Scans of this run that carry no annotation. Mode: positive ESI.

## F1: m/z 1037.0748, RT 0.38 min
- (116.070,100)
- (117.073,8)
- (130.091,7)
- (147.108,7)
- (175.116,10)
- (175.146,8)
- (194.032,10)
- (580.241,8)
- (922.012,47)
- (923.005,15)
- (924.000,5)

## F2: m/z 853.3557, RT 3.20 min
- (120.074,11)
- (186.071,9)
- (189.085,10)
- (197.048,9)
- (203.096,10)
- (208.112,10)
- (209.092,14)
- (242.107,9)
- (253.114,9)
- (274.293,11)
- (295.221,10)
- (328.150,12)
- (345.190,12)
- (347.191,10)
- (349.726,10)
- (350.737,9)
- (401.158,10)
- (407.191,100)
- (408.191,28)
- (429.171,15)
- (447.773,9)
- (468.145,9)
- (536.232,11)
- (601.247,14)
- (609.981,9)
- (680.159,9)
- (835.335,12)
- (853.350,24)

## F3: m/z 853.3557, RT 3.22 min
- (155.080,17)
- (187.108,18)
- (199.107,19)
- (207.119,20)
- (231.099,15)
- (232.095,19)
- (235.106,19)
- (242.111,34)
- (348.125,15)
- (367.161,18)
- (389.170,15)
- (389.198,20)
- (400.216,17)
- (407.189,100)
- (408.192,49)
- (412.886,16)
- (463.173,15)
- (494.038,21)
- (555.244,19)
- (587.283,15)
- (603.225,17)
- (642.286,18)
- (688.274,18)
- (690.406,18)
- (741.763,19)
- (808.000,18)
- (850.369,18)
- (853.348,33)

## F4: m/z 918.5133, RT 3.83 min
- (212.129,29)
- (256.048,37)
- (355.167,32)
- (359.203,32)
- (411.211,33)
- (426.163,30)
- (430.235,30)
- (444.168,35)
- (462.186,32)
- (468.257,37)
- (486.242,32)
- (490.280,47)
- (495.249,30)
- (523.193,28)
- (559.863,43)
- (569.295,32)
- (572.344,28)
- (575.254,28)
- (587.297,30)
- (591.338,38)
- (593.543,28)
- (674.333,47)
- (707.465,28)
- (787.414,58)
- (788.427,42)
- (792.370,42)
- (900.495,52)
- (918.505,100)

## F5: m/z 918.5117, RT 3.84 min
- (156.987,41)
- (185.160,38)
- (214.170,54)
- (217.130,38)
- (323.132,52)
- (395.265,43)
- (415.183,38)
- (415.256,65)
- (460.243,36)
- (462.173,48)
- (486.266,36)
- (575.270,36)
- (587.313,50)
- (616.310,38)
- (638.299,36)
- (656.322,36)
- (688.350,39)
- (688.971,44)
- (697.166,38)
- (706.371,37)
- (769.423,38)
- (786.516,48)
- (787.406,61)
- (816.716,36)
- (845.230,36)
- (859.903,44)
- (869.343,41)
- (918.507,100)

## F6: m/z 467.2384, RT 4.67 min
- (163.004,14)
- (163.037,9)
- (182.101,10)
- (191.075,10)
- (216.931,12)
- (222.852,10)
- (230.010,10)
- (240.915,9)
- (242.949,9)
- (245.114,100)
- (245.861,11)
- (246.114,26)
- (251.138,7)
- (262.939,10)
- (277.019,9)
- (285.107,10)
- (292.339,11)
- (321.052,8)
- (325.265,7)
- (330.936,12)
- (344.976,9)
- (353.046,7)
- (372.064,10)
- (393.283,11)
- (411.171,7)
- (424.236,9)
- (450.292,7)
- (465.396,8)

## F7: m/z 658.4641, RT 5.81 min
- (119.081,9)
- (177.167,8)
- (243.948,12)
- (244.260,100)
- (245.267,15)
- (250.975,9)
- (255.108,9)
- (289.014,8)
- (307.060,8)
- (308.204,9)
- (339.706,14)
- (344.135,8)
- (347.343,8)
- (357.058,9)
- (367.939,13)
- (437.257,11)
- (517.973,9)
- (527.184,9)
- (531.850,8)
- (543.128,14)
- (555.928,12)
- (574.020,9)
- (579.180,11)
- (586.393,9)
- (592.150,9)
- (621.985,9)
- (623.339,9)
- (655.284,9)

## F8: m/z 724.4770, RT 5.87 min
- (138.051,15)
- (175.033,14)
- (184.065,10)
- (184.964,16)
- (186.872,11)
- (204.092,11)
- (217.936,13)
- (236.942,12)
- (239.169,11)
- (284.970,11)
- (384.939,11)
- (398.778,11)
- (401.888,13)
- (415.066,11)
- (437.193,100)
- (438.195,48)
- (439.199,16)
- (440.205,15)
- (502.883,13)
- (508.157,11)
- (526.801,11)
- (540.892,14)
- (549.004,11)
- (617.067,11)
- (635.453,14)
- (636.079,12)
- (639.106,12)
- (665.034,13)

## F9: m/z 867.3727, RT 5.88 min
- (162.026,10)
- (162.049,10)
- (201.005,12)
- (214.033,13)
- (218.900,11)
- (354.991,13)
- (355.362,9)
- (412.878,14)
- (416.221,13)
- (438.184,11)
- (453.167,100)
- (453.263,11)
- (454.175,17)
- (455.161,15)
- (480.876,13)
- (547.993,13)
- (565.157,11)
- (566.122,11)
- (566.812,9)
- (580.879,14)
- (583.037,10)
- (627.689,10)
- (632.200,10)
- (646.697,10)
- (673.736,10)
- (795.069,11)
- (808.884,11)
- (840.370,10)

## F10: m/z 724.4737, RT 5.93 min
- (128.102,10)
- (128.952,9)
- (135.126,13)
- (156.074,10)
- (173.076,12)
- (216.111,12)
- (250.993,12)
- (288.290,10)
- (296.250,11)
- (323.161,10)
- (350.961,10)
- (370.127,12)
- (402.785,10)
- (435.832,10)
- (437.195,100)
- (438.192,38)
- (439.200,11)
- (456.022,11)
- (502.861,10)
- (513.112,14)
- (523.130,12)
- (523.370,13)
- (566.022,12)
- (579.203,9)
- (658.100,10)
- (660.999,9)
- (685.343,10)
- (707.317,10)

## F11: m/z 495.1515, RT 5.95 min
- (184.067,8)
- (184.162,9)
- (190.133,14)
- (234.232,10)
- (244.255,8)
- (249.132,8)
- (279.144,9)
- (279.234,15)
- (294.877,10)
- (294.924,8)
- (308.951,12)
- (325.835,11)
- (332.906,13)
- (358.840,8)
- (392.152,9)
- (404.351,12)
- (408.888,7)
- (416.176,9)
- (432.762,7)
- (435.790,8)
- (437.195,100)
- (437.244,9)
- (437.909,7)
- (438.194,19)
- (438.267,6)
- (439.212,8)
- (446.319,6)
- (447.134,11)

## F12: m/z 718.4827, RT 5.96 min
- (80.943,8)
- (103.035,10)
- (165.161,8)
- (177.111,12)
- (179.865,7)
- (195.113,9)
- (201.987,12)
- (216.167,8)
- (233.023,8)
- (256.257,8)
- (303.303,7)
- (304.283,100)
- (305.284,35)
- (306.298,9)
- (328.986,9)
- (412.260,10)
- (433.110,10)
- (437.189,16)
- (438.188,8)
- (463.203,9)
- (477.290,8)
- (484.325,7)
- (565.251,8)
- (580.146,8)
- (580.539,8)
- (612.276,11)
- (627.032,10)
- (662.985,11)

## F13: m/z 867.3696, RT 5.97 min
- (143.018,5)
- (151.986,5)
- (163.975,4)
- (233.096,6)
- (247.141,5)
- (321.387,4)
- (409.129,4)
- (437.194,13)
- (453.106,5)
- (453.168,100)
- (453.236,4)
- (454.170,32)
- (455.167,23)
- (455.246,5)
- (456.168,6)
- (456.250,5)
- (456.753,4)
- (528.970,4)
- (542.993,4)
- (557.274,4)
- (610.767,5)
- (641.128,4)
- (647.010,5)
- (658.891,4)
- (682.588,4)
- (750.968,5)
- (850.833,4)
- (867.380,4)

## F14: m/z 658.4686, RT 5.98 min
- (86.041,10)
- (120.087,9)
- (133.991,9)
- (135.003,9)
- (233.123,9)
- (234.963,13)
- (242.281,9)
- (243.281,10)
- (244.262,100)
- (245.265,12)
- (246.257,9)
- (247.113,11)
- (247.989,9)
- (255.158,10)
- (264.266,9)
- (304.165,9)
- (311.223,9)
- (312.160,9)
- (323.203,10)
- (357.163,9)
- (408.872,10)
- (437.189,22)
- (438.188,11)
- (471.324,9)
- (486.169,9)
- (512.121,10)
- (512.936,12)
- (543.725,9)

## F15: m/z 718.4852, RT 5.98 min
- (106.084,4)
- (122.080,4)
- (229.206,5)
- (264.903,3)
- (303.282,4)
- (304.282,100)
- (305.288,21)
- (305.342,4)
- (306.289,8)
- (311.335,4)
- (325.222,4)
- (342.183,6)
- (352.870,4)
- (353.300,4)
- (390.807,4)
- (411.126,5)
- (437.191,16)
- (438.193,4)
- (442.828,3)
- (521.149,4)
- (527.339,4)
- (532.762,4)
- (574.162,4)
- (577.522,9)
- (579.509,5)
- (618.282,5)
- (643.163,4)
- (657.169,4)

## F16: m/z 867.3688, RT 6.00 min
- (135.003,4)
- (183.049,4)
- (218.124,4)
- (299.114,4)
- (316.092,5)
- (339.288,4)
- (378.062,5)
- (383.917,3)
- (386.989,4)
- (420.115,5)
- (437.188,9)
- (438.199,8)
- (439.209,3)
- (450.373,4)
- (452.146,4)
- (452.548,3)
- (453.168,100)
- (454.169,30)
- (455.164,13)
- (456.162,7)
- (465.182,3)
- (506.898,4)
- (573.105,3)
- (631.245,3)
- (642.341,4)
- (732.351,4)
- (831.301,3)
- (865.180,4)

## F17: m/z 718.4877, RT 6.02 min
- (86.097,16)
- (102.051,11)
- (135.001,10)
- (147.156,11)
- (150.876,10)
- (156.947,12)
- (223.099,10)
- (230.210,11)
- (256.267,11)
- (258.098,15)
- (258.817,11)
- (286.270,11)
- (303.266,11)
- (304.282,100)
- (305.286,24)
- (318.840,11)
- (322.928,13)
- (331.052,12)
- (371.888,12)
- (393.271,11)
- (402.789,12)
- (437.192,23)
- (438.197,13)
- (438.255,13)
- (464.753,12)
- (577.523,14)
- (579.529,11)
- (605.536,12)

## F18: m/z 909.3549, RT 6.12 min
- (119.083,3)
- (239.839,3)
- (281.144,2)
- (300.960,2)
- (340.296,3)
- (344.006,5)
- (357.197,3)
- (370.276,3)
- (382.369,3)
- (421.318,2)
- (436.804,3)
- (437.058,4)
- (437.195,100)
- (438.196,22)
- (439.199,10)
- (454.127,3)
- (490.135,3)
- (490.294,3)
- (491.125,6)
- (491.164,3)
- (495.153,18)
- (496.150,15)
- (497.146,2)
- (499.161,11)
- (509.144,3)
- (614.039,3)
- (629.045,3)
- (648.645,3)

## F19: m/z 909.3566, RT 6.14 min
- (106.076,8)
- (184.081,6)
- (203.113,6)
- (229.122,7)
- (288.927,7)
- (343.133,6)
- (391.087,6)
- (436.530,6)
- (437.191,100)
- (437.312,7)
- (438.196,23)
- (438.259,7)
- (439.196,11)
- (455.157,6)
- (491.127,11)
- (492.139,10)
- (494.347,7)
- (495.152,12)
- (495.199,7)
- (497.100,7)
- (497.146,7)
- (499.160,21)
- (500.274,6)
- (611.067,6)
- (641.128,6)
- (661.251,6)
- (722.262,6)
- (769.423,6)

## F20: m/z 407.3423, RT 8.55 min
- (86.093,3)
- (89.060,4)
- (95.083,4)
- (96.076,4)
- (105.067,4)
- (133.082,5)
- (134.081,4)
- (135.112,4)
- (171.115,5)
- (177.109,4)
- (181.155,4)
- (184.070,10)
- (196.125,4)
- (200.234,4)
- (205.192,5)
- (219.179,5)
- (223.209,3)
- (227.992,3)
- (264.265,13)
- (277.274,4)
- (352.878,5)
- (362.302,4)
- (366.141,6)
- (371.251,4)
- (392.346,4)
- (405.239,3)
- (405.327,5)
- (407.339,100)

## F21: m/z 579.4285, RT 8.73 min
- (80.055,21)
- (89.059,55)
- (91.073,15)
- (102.069,15)
- (111.112,18)
- (113.057,21)
- (117.091,17)
- (124.078,16)
- (131.076,16)
- (133.087,85)
- (140.074,15)
- (155.100,56)
- (168.112,15)
- (168.138,15)
- (175.146,16)
- (177.111,100)
- (188.100,18)
- (199.125,52)
- (211.051,16)
- (221.139,42)
- (265.166,18)
- (283.176,16)
- (309.195,22)
- (313.310,32)
- (338.202,16)
- (397.368,41)
- (450.272,18)
- (577.502,24)

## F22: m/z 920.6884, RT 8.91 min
- (89.058,88)
- (117.095,50)
- (120.078,44)
- (133.084,81)
- (157.127,39)
- (163.103,47)
- (177.110,44)
- (184.073,38)
- (221.150,49)
- (265.152,46)
- (309.193,71)
- (348.994,47)
- (353.225,46)
- (450.327,43)
- (489.308,42)
- (533.419,38)
- (565.441,40)
- (574.392,39)
- (585.440,47)
- (593.513,44)
- (679.419,38)
- (690.741,55)
- (754.252,43)
- (783.582,53)
- (834.670,50)
- (853.647,41)
- (860.201,45)
- (920.685,100)

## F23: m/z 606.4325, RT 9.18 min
- (87.043,42)
- (99.085,18)
- (101.096,15)
- (117.091,100)
- (117.124,17)
- (123.040,13)
- (130.161,15)
- (145.083,13)
- (169.192,17)
- (175.134,30)
- (176.138,15)
- (184.072,14)
- (203.126,45)
- (242.287,25)
- (243.273,12)
- (245.093,12)
- (247.083,12)
- (263.162,25)
- (263.211,15)
- (264.160,15)
- (265.156,12)
- (314.276,14)
- (343.742,17)
- (350.270,13)
- (382.293,12)
- (407.308,15)
- (423.373,18)
- (460.411,13)

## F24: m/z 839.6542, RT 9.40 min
- (86.101,10)
- (178.124,8)
- (184.073,100)
- (185.076,12)
- (207.997,12)
- (208.997,7)
- (252.214,10)
- (286.065,8)
- (374.196,8)
- (456.240,7)
- (462.353,7)
- (577.509,16)
- (578.522,9)
- (579.513,12)
- (652.582,7)
- (723.495,9)
- (724.506,9)
- (737.478,9)
- (753.576,7)
- (756.515,7)
- (756.554,11)
- (778.727,7)
- (782.563,21)
- (783.562,8)
- (783.657,8)
- (836.598,7)
- (836.629,9)
- (837.620,12)

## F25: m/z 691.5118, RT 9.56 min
- (81.029,10)
- (87.042,11)
- (96.922,11)
- (98.982,10)
- (110.104,12)
- (125.125,12)
- (126.048,11)
- (177.117,11)
- (179.144,9)
- (184.073,35)
- (198.953,11)
- (204.086,10)
- (264.269,12)
- (265.315,13)
- (284.192,13)
- (294.166,10)
- (305.252,9)
- (311.292,10)
- (312.298,13)
- (411.277,11)
- (413.271,10)
- (461.341,11)
- (489.389,11)
- (526.291,10)
- (549.583,13)
- (554.730,10)
- (689.498,20)
- (691.514,100)

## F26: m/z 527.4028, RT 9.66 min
- (77.027,18)
- (80.052,18)
- (89.058,42)
- (118.931,15)
- (124.078,16)
- (133.084,100)
- (135.101,18)
- (144.073,17)
- (146.093,17)
- (155.098,34)
- (177.112,94)
- (183.071,16)
- (183.208,15)
- (188.104,19)
- (199.124,31)
- (201.110,14)
- (221.138,31)
- (232.045,16)
- (253.144,16)
- (276.157,15)
- (279.278,18)
- (287.176,14)
- (339.287,15)
- (385.360,23)
- (413.319,16)
- (421.331,15)
- (493.386,21)
- (524.583,14)

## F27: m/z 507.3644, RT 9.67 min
- (79.972,11)
- (109.100,9)
- (115.073,9)
- (132.104,20)
- (133.093,13)
- (150.062,9)
- (193.119,9)
- (195.096,10)
- (195.127,9)
- (219.170,8)
- (247.088,9)
- (251.120,9)
- (254.250,9)
- (282.283,9)
- (284.182,12)
- (295.044,8)
- (313.270,21)
- (315.274,10)
- (322.122,9)
- (323.156,8)
- (352.270,9)
- (419.248,9)
- (429.329,10)
- (446.458,8)
- (463.349,12)
- (492.224,9)
- (505.348,9)
- (507.364,100)

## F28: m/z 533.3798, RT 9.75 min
- (136.054,14)
- (140.112,12)
- (141.104,13)
- (159.089,11)
- (175.112,13)
- (177.109,12)
- (179.109,11)
- (187.120,15)
- (195.098,12)
- (200.110,12)
- (218.092,14)
- (225.084,12)
- (239.175,11)
- (252.243,13)
- (264.270,12)
- (265.123,12)
- (279.227,14)
- (281.291,13)
- (282.283,29)
- (295.171,12)
- (296.066,11)
- (339.288,12)
- (349.117,12)
- (399.338,14)
- (401.172,12)
- (495.301,13)
- (517.897,14)
- (533.381,100)

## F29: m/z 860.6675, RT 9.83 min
- (89.058,64)
- (111.117,27)
- (117.091,19)
- (133.086,76)
- (165.167,19)
- (175.091,20)
- (177.111,100)
- (178.115,19)
- (184.072,40)
- (184.096,20)
- (208.107,18)
- (221.139,32)
- (253.286,25)
- (264.267,19)
- (265.162,23)
- (267.180,23)
- (283.021,50)
- (283.994,42)
- (305.977,25)
- (341.347,27)
- (385.365,21)
- (386.379,26)
- (426.276,26)
- (441.263,23)
- (577.509,26)
- (843.648,22)
- (844.656,22)
- (860.667,64)

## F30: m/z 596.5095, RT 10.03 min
- (64.069,16)
- (86.093,16)
- (89.061,15)
- (133.086,35)
- (155.012,13)
- (166.090,14)
- (178.132,14)
- (184.085,16)
- (185.833,13)
- (195.122,13)
- (211.242,18)
- (221.136,14)
- (261.110,13)
- (264.251,16)
- (309.326,23)
- (310.313,100)
- (311.317,32)
- (312.325,16)
- (327.202,19)
- (327.338,17)
- (338.334,29)
- (340.356,15)
- (350.803,13)
- (355.371,15)
- (430.303,15)
- (491.348,13)
- (492.429,13)
- (593.602,17)

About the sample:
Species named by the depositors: Homo sapiens
Instrument: maXis
Preparation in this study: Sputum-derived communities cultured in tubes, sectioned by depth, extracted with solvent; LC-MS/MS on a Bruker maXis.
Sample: material: sputum culture section
Title: 3D WinCF Tubes
